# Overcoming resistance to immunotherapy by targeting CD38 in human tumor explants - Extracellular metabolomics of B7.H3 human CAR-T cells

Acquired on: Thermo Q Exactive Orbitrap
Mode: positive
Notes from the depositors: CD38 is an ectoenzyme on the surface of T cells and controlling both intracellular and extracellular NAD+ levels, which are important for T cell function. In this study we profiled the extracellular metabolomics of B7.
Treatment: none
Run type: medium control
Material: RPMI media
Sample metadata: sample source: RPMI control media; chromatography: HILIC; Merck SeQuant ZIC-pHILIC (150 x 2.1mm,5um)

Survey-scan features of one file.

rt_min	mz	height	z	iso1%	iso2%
5.85	106.086	1.1e6	-	-	-
5.87	193.155	2.7e6	-	-	-
5.87	127.073	2.6e6	-	-	-
5.87	187.072	4.4e5	-	-	-
5.89	195.038	2.0e6	-	-	-
5.89	132.091	8.0e5	-	-	-
5.89	132.124	5.0e5	-	-	-
5.89	211.012	4.3e5	-	-	-
5.91	132.109	3.4e6	-	-	-
5.91	82.065	8.3e5	-	-	-
5.91	88.103	4.4e5	-	-	-
5.91	417.263	4.2e5	-	-	-
5.93	132.112	1.6e6	-	-	-
5.93	132.063	1.4e6	-	-	-
5.93	132.120	1.1e6	-	-	-
5.95	87.094	1.6e6	-	-	-
5.95	265.118	9.2e5	-	-	-
5.95	223.165	8.3e5	-	-	-
5.95	326.193	8.0e5	-	-	-
5.95	306.058	4.3e5	-	-	-
5.97	120.091	3.2e6	-	-	-
5.97	176.066	2.0e6	-	-	-
5.97	416.261	8.9e5	-	-	-
5.97	115.076	7.6e5	-	-	-
5.97	329.142	5.7e5	-	-	-
5.97	176.114	4.2e5	-	-	-
5.99	118.081	2.1e6	-	-	-
5.99	118.120	1.5e6	-	-	-
6.01	132.062	2.5e6	-	-	-
6.01	132.085	1.4e6	-	-	-
6.01	132.117	1.3e6	-	-	-
6.01	176.140	9.1e5	-	-	-
6.01	142.123	5.9e5	-	-	-
6.01	86.087	5.4e5	-	-	-
6.03	132.114	9.2e5	-	-	-
6.03	217.082	8.8e5	-	-	-
6.03	288.192	7.4e5	-	-	-
6.03	396.130	3.6e5	-	-	-
6.05	119.084	2.9e6	-	-	-
6.05	86.100	1.7e6	-	-	-
